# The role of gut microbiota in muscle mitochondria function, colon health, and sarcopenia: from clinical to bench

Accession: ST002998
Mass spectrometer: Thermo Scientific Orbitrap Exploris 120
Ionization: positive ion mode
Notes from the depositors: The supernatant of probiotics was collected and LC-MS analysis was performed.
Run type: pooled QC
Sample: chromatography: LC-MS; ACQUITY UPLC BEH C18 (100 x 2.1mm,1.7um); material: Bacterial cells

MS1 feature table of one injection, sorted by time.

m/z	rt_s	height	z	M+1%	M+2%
391.2	179	2.1e6	-	-	-
550.3	179	2.0e6	1	28	-
227.1	179	2.0e6	-	-	-
554.3	179	1.9e6	-	-	-
353.2	179	1.8e6	-	-	-
200.1	179	1.7e6	-	-	-
472.3	179	1.5e6	1	30	-
535.3	179	1.4e6	-	-	-
303.1	179	1.3e6	-	-	-
272.2	179	1.2e6	-	-	-
197.1	179	1.2e6	-	-	-
249.1	179	9.8e5	-	-	-
408.2	179	8.9e5	-	-	-
302.2	179	8.9e5	-	-	-
475.3	179	7.5e5	-	-	-
350.2	179	7.4e5	-	-	-
851.5	179	7.1e5	-	-	-
469.3	179	6.8e5	-	-	-
225.1	179	6.6e5	-	-	-
181.1	179	5.5e5	-	-	-
661.9	179	5.4e5	-	-	-
309.2	179	5.3e5	-	-	-
906.4	179	5.3e5	-	-	-
499.3	179	4.9e5	-	-	-
612.3	179	4.5e5	-	-	-
278.1	179	3.6e6	-	-	-
207.1	179	3.2e6	-	-	-
264.1	179	2.8e6	-	-	-
692.3	179	2.5e6	1	42	-
201.1	179	2.3e6	-	-	-
318.1	179	1.7e6	-	-	-
187.1	179	1.5e6	-	-	-
423.1	179	1.3e6	-	-	-
159.1	179	9.7e5	-	-	-
217.1	179	7.9e5	-	-	-
157.1	179	7.4e5	-	-	-
199.1	179	7.4e5	-	-	-
616.3	179	7.1e5	-	-	-
244.1	179	6.2e5	-	-	-
383.2	179	5.3e5	-	-	-
810.5	179	4.7e5	-	-	-
753.4	180	5.5e6	1	48	14
237.1	180	5.1e6	-	-	-
965.6	180	1.7e6	1	52	25
300.1	181	6.6e6	1	16	-
617.3	181	6.1e6	1	32	8
553.3	181	5.8e6	-	-	-
392.2	181	3.5e6	-	-	-
251.1	181	3.4e6	-	-	-
723.4	181	3.2e6	1	60	-
148.1	181	2.9e6	-	-	-
169.1	181	2.4e6	-	-	-
775.4	181	2.0e6	1	44	-
709.4	181	1.9e6	-	-	-
720.4	181	1.9e6	1	33	-
513.3	181	1.7e6	1	33	-
731.4	181	1.4e6	-	-	-
370.2	181	1.3e6	-	-	-
741.4	181	1.0e6	1	43	-
347.2	181	1.0e6	-	-	-
745.4	181	9.0e5	-	-	-
234.1	181	8.5e5	-	-	-
639.3	181	8.4e5	-	-	-
223.1	181	7.9e5	-	-	-
751.4	181	7.6e5	-	-	-
527.3	181	7.5e5	-	-	-
483.3	181	7.2e5	1	30	-
627.4	181	6.7e5	-	-	-
521.3	181	5.7e5	-	-	-
536.3	181	5.5e5	-	-	-
698.4	181	5.9e6	1	38	-
387.2	181	5.0e6	1	29	-
351.2	181	4.5e6	1	17	-
306.2	181	4.3e6	-	-	-
357.2	181	3.1e6	-	-	-
358.2	181	2.9e6	-	-	-
728.3	181	2.7e6	1	28	-
294.2	181	1.7e6	-	-	-
378.2	181	1.6e6	1	26	-
253.1	181	1.5e6	-	-	-
409.2	181	1.2e6	-	-	-
429.2	181	1.1e6	-	-	-
850.4	181	1.1e6	-	-	-
525.3	181	9.7e5	-	-	-
361.2	181	9.6e5	-	-	-
557.3	181	8.9e5	1	46	-
603.3	181	8.4e5	-	-	-
575.3	181	8.1e5	-	-	-
905.5	181	7.2e5	-	-	-
701.4	181	6.7e5	-	-	-
524.3	181	6.2e5	-	-	-
810.0	181	6.2e5	-	-	-
488.3	181	5.7e5	-	-	-
679.4	181	5.4e5	-	-	-
382.2	181	5.3e5	-	-	-
569.3	181	5.3e5	-	-	-
78.5	181	4.9e5	-	-	-
136.1	182	5.5e6	-	-	-
147.0	182	2.0e6	-	-	-
343.2	182	1.7e6	1	35	-
1001.5	182	6.5e5	1	69	-
310.1	183	3.6e6	1	15	-
265.1	183	2.5e6	-	-	-
736.4	183	2.3e6	-	-	-
425.2	183	1.7e6	-	-	-
123.0	183	1.5e6	-	-	-
744.3	183	1.0e6	-	-	-
591.3	183	6.9e5	-	-	-
404.1	183	6.8e5	-	-	-
245.1	183	3.8e6	-	-	-
195.1	183	2.0e6	-	-	-
284.1	183	1.9e6	-	-	-
348.1	183	1.7e6	-	-	-
228.2	183	1.7e6	-	-	-
144.1	183	9.1e5	-	-	-
186.1	183	7.3e5	-	-	-
658.3	183	5.9e5	-	-	-
371.2	184	1.8e6	1	20	-
219.0	184	8.9e5	-	-	-
774.3	184	4.9e5	-	-	-
206.0	185	5.4e6	-	-	-
146.1	185	3.0e6	-	-	-
258.0	185	1.3e6	-	-	-
156.0	185	1.0e6	-	-	-
817.8	185	6.6e5	-	-	-
257.0	185	2.2e6	-	-	-
750.2	185	1.0e6	-	-	-
614.3	185	9.9e5	1	31	-
396.2	185	8.7e5	-	-	-
653.3	185	7.2e5	1	46	-
597.9	185	7.0e5	-	-	-
251.0	186	3.0e6	-	-	-
166.9	186	2.0e6	-	-	-
349.0	186	1.7e6	-	-	-
208.0	186	1.4e6	1	8	12
307.0	186	1.1e6	-	-	-
246.1	186	1.0e6	-	-	-
284.1	186	8.1e5	-	-	-
848.2	186	6.1e5	-	-	-
447.0	186	4.8e5	-	-	-
642.9	186	4.5e5	-	-	-
432.9	187	6.7e6	1	10	13
726.8	187	5.0e6	1	12	28
824.8	187	2.9e6	1	19	-
336.9	187	2.4e6	-	-	-
922.8	187	1.6e6	1	26	-
1018.7	187	1.0e6	1	47	-
1020.7	187	9.3e5	-	-	-
322.1	187	7.3e5	-	-	-
819.8	187	6.7e5	-	-	-
292.9	187	6.6e5	-	-	-
924.8	187	6.0e5	-	-	-
362.9	187	5.5e5	-	-	-
740.9	187	4.7e5	-	-	-
683.9	187	5.4e6	1	18	19
822.8	187	4.7e6	1	24	-
585.9	187	4.5e6	1	14	-
779.8	187	4.1e6	1	17	-
487.9	187	2.8e6	1	14	14
920.8	187	2.4e6	1	35	-
666.8	187	2.3e6	1	13	-
877.8	187	2.3e6	-	-	-
372.8	187	2.3e6	1	6	-
781.8	187	2.3e6	-	-	-
470.8	187	1.9e6	-	-	-
736.9	187	1.9e6	1	17	-
764.7	187	1.6e6	1	35	-
638.9	187	1.5e6	-	-	-
443.0	187	1.5e6	1	12	-
345.0	187	1.4e6	-	-	-
879.8	187	1.4e6	1	31	-
541.0	187	1.3e6	-	-	-
493.2	187	1.3e6	1	22	-
838.4	187	1.3e6	1	51	15
455.2	187	1.3e6	-	-	-
568.8	187	1.2e6	1	9	-
766.7	187	1.2e6	1	19	-
668.8	187	1.2e6	1	18	28
862.7	187	1.2e6	1	35	-
975.8	187	1.2e6	-	-	-
70.1	187	1.2e6	-	-	-
738.9	187	1.0e6	-	-	-
826.8	187	1.0e6	-	-	-
238.9	187	8.8e5	-	-	-
472.8	187	8.7e5	-	-	-
723.8	187	8.3e5	-	-	-
864.7	187	7.9e5	1	23	-
345.9	187	7.7e5	-	-	-
374.8	187	7.7e5	-	-	-
960.7	187	7.3e5	1	34	-
570.8	187	6.8e5	-	-	-
821.8	187	6.3e5	-	-	-
919.8	187	6.2e5	-	-	-
783.8	187	6.1e5	-	-	-
962.7	187	6.1e5	-	-	-
1012.3	187	5.9e5	1	57	-
427.9	187	5.0e5	-	-	-
391.9	187	5.0e5	1	35	-
1015.7	187	4.9e5	-	-	-
917.8	187	4.6e5	-	-	-
